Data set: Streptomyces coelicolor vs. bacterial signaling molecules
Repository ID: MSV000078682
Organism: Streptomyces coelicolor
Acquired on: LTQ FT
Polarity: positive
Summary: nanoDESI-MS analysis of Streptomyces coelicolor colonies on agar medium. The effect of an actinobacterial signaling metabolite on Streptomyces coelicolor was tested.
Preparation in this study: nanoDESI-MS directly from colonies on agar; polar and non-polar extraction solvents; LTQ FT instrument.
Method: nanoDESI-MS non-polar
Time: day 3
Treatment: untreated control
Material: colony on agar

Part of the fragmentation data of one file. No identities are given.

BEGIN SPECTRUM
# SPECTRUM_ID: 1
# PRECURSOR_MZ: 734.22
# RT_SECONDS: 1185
| n | Product m/z | I |
| ----- | ----- | ----- |
| 1 | 717.41 | 38 |
| 2 | 716.31 | 25 |
| 3 | 715.32 | 32 |
| 4 | 702.50 | 15 |
| 5 | 691.45 | 15 |
| 6 | 635.43 | 100 |
| 7 | 615.45 | 35 |
| 8 | 614.38 | 19 |
| 9 | 564.44 | 17 |
| 10 | 535.53 | 16 |
END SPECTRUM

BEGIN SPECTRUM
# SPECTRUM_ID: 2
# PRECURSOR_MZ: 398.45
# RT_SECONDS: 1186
| n | Product m/z | I |
| ----- | ----- | ----- |
| 1 | 382.23 | 100 |
| 2 | 381.23 | 20 |
| 3 | 380.21 | 47 |
| 4 | 379.14 | 19 |
| 5 | 365.24 | 13 |
| 6 | 255.06 | 11 |
| 7 | 254.08 | 12 |
| 8 | 241.03 | 15 |
| 9 | 240.01 | 17 |
| 10 | 239.14 | 11 |
END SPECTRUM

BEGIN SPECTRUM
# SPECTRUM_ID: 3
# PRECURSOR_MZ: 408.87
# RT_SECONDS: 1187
| n | Product m/z | I |
| ----- | ----- | ----- |
| 1 | 395.25 | 29 |
| 2 | 394.26 | 16 |
| 3 | 393.20 | 54 |
| 4 | 391.29 | 14 |
| 5 | 390.25 | 16 |
| 6 | 378.25 | 17 |
| 7 | 377.25 | 29 |
| 8 | 376.25 | 100 |
| 9 | 240.06 | 52 |
| 10 | 238.06 | 18 |
END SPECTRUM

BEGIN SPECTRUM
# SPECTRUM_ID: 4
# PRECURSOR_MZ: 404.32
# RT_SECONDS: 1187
| n | Product m/z | I |
| ----- | ----- | ----- |
| 1 | 387.24 | 41 |
| 2 | 386.26 | 100 |
| 3 | 385.20 | 80 |
| 4 | 372.19 | 18 |
| 5 | 360.27 | 17 |
| 6 | 359.19 | 13 |
| 7 | 347.18 | 16 |
| 8 | 342.14 | 14 |
| 9 | 275.23 | 12 |
| 10 | 213.94 | 37 |
END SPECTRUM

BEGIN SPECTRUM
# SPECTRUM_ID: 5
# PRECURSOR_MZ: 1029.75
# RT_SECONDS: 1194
| n | Product m/z | I |
| ----- | ----- | ----- |
| 1 | 1017.36 | 21 |
| 2 | 1016.64 | 21 |
| 3 | 1011.99 | 100 |
| 4 | 1010.36 | 28 |
| 5 | 985.73 | 20 |
| 6 | 919.36 | 22 |
END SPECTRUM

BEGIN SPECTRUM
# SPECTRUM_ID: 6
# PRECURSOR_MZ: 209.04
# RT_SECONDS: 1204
| n | Product m/z | I |
| ----- | ----- | ----- |
| 1 | 192.03 | 63 |
| 2 | 191.01 | 18 |
| 3 | 189.94 | 21 |
| 4 | 180.96 | 100 |
| 5 | 166.04 | 29 |
| 6 | 164.03 | 19 |
| 7 | 152.99 | 9 |
| 8 | 136.05 | 9 |
| 9 | 124.96 | 19 |
| 10 | 83.99 | 9 |
END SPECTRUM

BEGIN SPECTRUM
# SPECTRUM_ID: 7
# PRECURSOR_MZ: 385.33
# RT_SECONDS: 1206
| n | Product m/z | I |
| ----- | ----- | ----- |
| 1 | 368.25 | 5 |
| 2 | 367.21 | 10 |
| 3 | 366.20 | 8 |
| 4 | 270.11 | 6 |
| 5 | 205.03 | 20 |
| 6 | 203.98 | 98 |
| 7 | 202.98 | 100 |
| 8 | 139.93 | 39 |
END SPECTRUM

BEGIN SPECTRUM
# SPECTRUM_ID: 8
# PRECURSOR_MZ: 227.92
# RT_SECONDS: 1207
| n | Product m/z | I |
| ----- | ----- | ----- |
| 1 | 211.02 | 49 |
| 2 | 209.99 | 100 |
| 3 | 208.98 | 13 |
| 4 | 169.07 | 7 |
| 5 | 95.85 | 8 |
END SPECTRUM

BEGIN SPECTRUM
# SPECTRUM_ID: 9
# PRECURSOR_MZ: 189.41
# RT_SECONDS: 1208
| n | Product m/z | I |
| ----- | ----- | ----- |
| 1 | 171.97 | 14 |
| 2 | 170.96 | 100 |
| 3 | 157.98 | 8 |
| 4 | 146.05 | 10 |
| 5 | 143.96 | 9 |
| 6 | 143.09 | 6 |
| 7 | 129.97 | 35 |
| 8 | 125.02 | 5 |
| 9 | 123.90 | 23 |
| 10 | 59.89 | 14 |
END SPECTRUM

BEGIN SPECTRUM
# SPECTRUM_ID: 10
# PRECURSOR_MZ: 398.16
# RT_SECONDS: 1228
| n | Product m/z | I |
| ----- | ----- | ----- |
| 1 | 383.25 | 6 |
| 2 | 382.17 | 100 |
| 3 | 381.25 | 18 |
| 4 | 380.24 | 19 |
| 5 | 365.26 | 9 |
| 6 | 255.08 | 12 |
| 7 | 254.06 | 12 |
| 8 | 240.99 | 17 |
| 9 | 240.02 | 18 |
| 10 | 239.07 | 9 |
END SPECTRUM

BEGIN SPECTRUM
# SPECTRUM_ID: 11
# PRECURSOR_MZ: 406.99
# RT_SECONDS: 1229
| n | Product m/z | I |
| ----- | ----- | ----- |
| 1 | 393.22 | 61 |
| 2 | 391.22 | 22 |
| 3 | 390.25 | 10 |
| 4 | 376.23 | 100 |
| 5 | 252.07 | 14 |
| 6 | 240.07 | 21 |
| 7 | 239.11 | 7 |
| 8 | 238.03 | 20 |
| 9 | 175.01 | 6 |
| 10 | 161.01 | 9 |
END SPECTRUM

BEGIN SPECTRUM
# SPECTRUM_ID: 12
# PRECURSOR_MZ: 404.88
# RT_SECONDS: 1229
| n | Product m/z | I |
| ----- | ----- | ----- |
| 1 | 391.24 | 31 |
| 2 | 389.27 | 38 |
| 3 | 388.15 | 22 |
| 4 | 387.12 | 41 |
| 5 | 386.17 | 100 |
| 6 | 376.31 | 33 |
| 7 | 372.13 | 46 |
| 8 | 360.19 | 26 |
| 9 | 289.21 | 27 |
| 10 | 214.02 | 56 |
END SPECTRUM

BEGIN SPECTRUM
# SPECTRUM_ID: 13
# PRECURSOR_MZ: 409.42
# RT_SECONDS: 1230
| n | Product m/z | I |
| ----- | ----- | ----- |
| 1 | 395.26 | 15 |
| 2 | 394.28 | 11 |
| 3 | 393.28 | 39 |
| 4 | 392.34 | 11 |
| 5 | 391.27 | 11 |
| 6 | 377.23 | 26 |
| 7 | 376.28 | 100 |
| 8 | 240.14 | 28 |
| 9 | 238.08 | 11 |
| 10 | 161.06 | 10 |
END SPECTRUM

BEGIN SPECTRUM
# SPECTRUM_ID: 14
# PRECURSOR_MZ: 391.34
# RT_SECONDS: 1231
| n | Product m/z | I |
| ----- | ----- | ----- |
| 1 | 377.15 | 100 |
| 2 | 375.26 | 23 |
| 3 | 360.23 | 22 |
| 4 | 292.19 | 23 |
| 5 | 278.12 | 30 |
| 6 | 266.10 | 41 |
| 7 | 253.00 | 22 |
| 8 | 252.06 | 31 |
| 9 | 239.03 | 40 |
| 10 | 235.98 | 29 |
END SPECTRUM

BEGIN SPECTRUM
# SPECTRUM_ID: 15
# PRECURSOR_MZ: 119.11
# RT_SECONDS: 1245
| n | Product m/z | I |
| ----- | ----- | ----- |
| 1 | 100.94 | 7 |
| 2 | 72.89 | 13 |
| 3 | 71.87 | 100 |
| 4 | 58.85 | 65 |
| 5 | 57.88 | 76 |
END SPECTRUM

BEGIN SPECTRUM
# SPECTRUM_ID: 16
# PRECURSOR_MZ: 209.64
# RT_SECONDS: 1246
| n | Product m/z | I |
| ----- | ----- | ----- |
| 1 | 192.06 | 45 |
| 2 | 190.98 | 8 |
| 3 | 182.07 | 10 |
| 4 | 180.99 | 100 |
| 5 | 166.02 | 21 |
| 6 | 163.94 | 10 |
| 7 | 152.93 | 17 |
| 8 | 136.07 | 8 |
| 9 | 124.94 | 42 |
| 10 | 83.92 | 23 |
END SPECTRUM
